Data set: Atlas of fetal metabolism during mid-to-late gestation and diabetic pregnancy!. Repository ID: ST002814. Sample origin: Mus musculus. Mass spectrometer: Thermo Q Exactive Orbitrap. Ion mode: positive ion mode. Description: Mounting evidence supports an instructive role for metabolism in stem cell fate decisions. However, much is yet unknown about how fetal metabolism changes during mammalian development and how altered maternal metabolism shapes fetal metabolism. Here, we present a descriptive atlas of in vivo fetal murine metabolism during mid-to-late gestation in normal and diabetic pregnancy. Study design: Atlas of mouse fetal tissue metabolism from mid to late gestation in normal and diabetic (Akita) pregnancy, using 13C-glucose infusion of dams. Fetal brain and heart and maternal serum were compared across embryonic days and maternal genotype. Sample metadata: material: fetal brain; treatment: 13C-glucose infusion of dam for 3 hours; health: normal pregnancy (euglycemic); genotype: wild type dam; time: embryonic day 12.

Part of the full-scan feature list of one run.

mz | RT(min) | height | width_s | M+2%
400.305 | 1.60 | 2.2e5 | 23 | -
70.065 | 1.60 | 2.1e5 | 32 | -
664.456 | 1.60 | 2.0e5 | 14 | -
620.389 | 1.60 | 1.8e5 | 26 | -
141.136 | 1.60 | 1.8e5 | 23 | -
337.200 | 1.60 | 1.7e5 | 23 | -
97.100 | 1.60 | 1.6e5 | 32 | -
584.355 | 1.60 | 1.6e5 | 23 | -
81.069 | 1.60 | 1.6e5 | 20 | -
128.107 | 1.60 | 1.3e5 | 32 | -
261.221 | 1.65 | 2.4e5 | 26 | -
562.347 | 1.65 | 2.1e5 | 35 | -
678.470 | 1.65 | 2.1e5 | 20 | -
226.216 | 1.65 | 1.9e5 | 34 | -
70.820 | 1.65 | 1.8e5 | 34 | -
384.295 | 1.69 | 2.4e5 | 12 | -
745.591 | 1.69 | 2.1e5 | 23 | -
530.323 | 1.69 | 2.0e5 | 35 | -
766.602 | 1.69 | 1.9e5 | 23 | -
348.309 | 1.69 | 1.6e5 | 59 | -
121.101 | 1.69 | 1.3e5 | 36 | -
242.174 | 1.74 | 2.1e5 | 44 | -
135.116 | 1.74 | 1.9e5 | 32 | -
262.164 | 1.74 | 1.8e5 | 23 | -
358.366 | 1.74 | 1.6e5 | 20 | -
318.239 | 1.74 | 1.5e5 | 20 | -
141.091 | 1.74 | 1.4e5 | 30 | -
175.090 | 1.74 | 1.4e5 | 157 | -
249.169 | 1.74 | 1.4e5 | 14 | -
280.386 | 1.79 | 2.3e5 | 26 | -
272.258 | 1.79 | 2.2e5 | 20 | -
214.179 | 1.79 | 1.6e5 | 20 | -
169.122 | 1.79 | 1.5e5 | 26 | -
203.139 | 1.84 | 2.3e5 | 17 | -
432.279 | 1.84 | 1.9e5 | 12 | -
438.297 | 1.84 | 1.6e5 | 12 | -
123.080 | 1.84 | 1.3e5 | 20 | -
172.169 | 1.84 | 1.3e5 | 24 | -
210.148 | 1.89 | 2.3e5 | 29 | -
244.227 | 1.89 | 2.3e5 | 12 | -
226.143 | 1.89 | 1.9e5 | 21 | -
400.243 | 1.89 | 1.9e5 | 165 | -
372.310 | 1.89 | 1.7e5 | 17 | -
230.174 | 1.89 | 1.5e5 | 14 | -
274.164 | 1.89 | 1.4e5 | 12 | -
79.022 | 1.89 | 1.1e5 | 244 | -
228.159 | 1.94 | 1.8e5 | 17 | -
182.154 | 1.94 | 1.6e5 | 17 | -
219.112 | 1.94 | 1.5e5 | 12 | -
149.023 | 1.94 | 1.2e5 | 28 | -
139.111 | 1.98 | 2.3e5 | 23 | -
230.139 | 1.98 | 2.1e5 | 171 | -
218.138 | 1.98 | 2.1e5 | 12 | -
186.112 | 1.98 | 1.9e5 | 12 | -
280.388 | 1.98 | 1.4e5 | 16 | -
234.133 | 1.98 | 1.3e5 | 84 | -
124.087 | 2.03 | 2.3e5 | 22 | -
194.117 | 2.03 | 1.9e5 | 59 | -
206.138 | 2.03 | 1.3e5 | 22 | -
137.081 | 2.09 | 2.3e5 | 30 | -
152.047 | 2.09 | 1.5e5 | 108 | -
125.071 | 2.09 | 1.1e5 | 22 | -
261.188 | 2.09 | 7.9e4 | 13 | -
304.247 | 2.09 | 6.5e4 | 28 | -
146.117 | 2.14 | 1.9e5 | 25 | -
172.116 | 2.14 | 1.7e5 | 172 | -
130.086 | 2.14 | 1.2e5 | 50 | -
383.326 | 2.14 | 1.2e5 | 28 | -
162.112 | 2.14 | 1.1e5 | 22 | -
304.211 | 2.14 | 1.1e5 | 57 | -
353.265 | 2.14 | 1.0e5 | 32 | -
197.093 | 2.14 | 8.6e4 | 25 | -
112.087 | 2.14 | 8.4e4 | 66 | -
790.559 | 2.14 | 7.6e4 | 19 | -
745.555 | 2.14 | 6.4e4 | 19 | -
590.359 | 2.14 | 5.8e4 | 22 | -
171.120 | 2.14 | 5.6e4 | 44 | -
433.330 | 2.19 | 5.3e4 | 73 | -
100.076 | 2.25 | 1.3e5 | 35 | -
173.128 | 2.25 | 1.2e5 | 32 | -
258.169 | 2.25 | 8.9e4 | 72 | -
204.068 | 2.25 | 5.9e4 | 19 | -
174.022 | 2.25 | 5.7e4 | 44 | -
301.106 | 2.30 | 9.8e4 | 28 | -
146.072 | 2.30 | 7.9e4 | 50 | -
579.367 | 2.30 | 7.0e4 | 22 | -
132.102 | 2.30 | 5.0e4 | 47 | -
246.133 | 2.30 | 4.7e4 | 134 | -
120.056 | 2.35 | 1.4e5 | 19 | -
86.060 | 2.35 | 7.6e4 | 150 | -
272.294 | 2.35 | 5.1e4 | 38 | -
190.049 | 2.35 | 4.9e4 | 88 | -
280.209 | 2.35 | 4.8e4 | 22 | -
296.098 | 2.35 | 4.3e4 | 31 | -
191.110 | 2.35 | 3.6e4 | 50 | -
225.159 | 2.35 | 3.6e4 | 34 | -
136.061 | 2.40 | 9.0e4 | 41 | -
155.081 | 2.40 | 8.0e4 | 47 | -
154.990 | 2.40 | 6.5e4 | 31 | -
303.113 | 2.40 | 6.3e4 | 31 | -
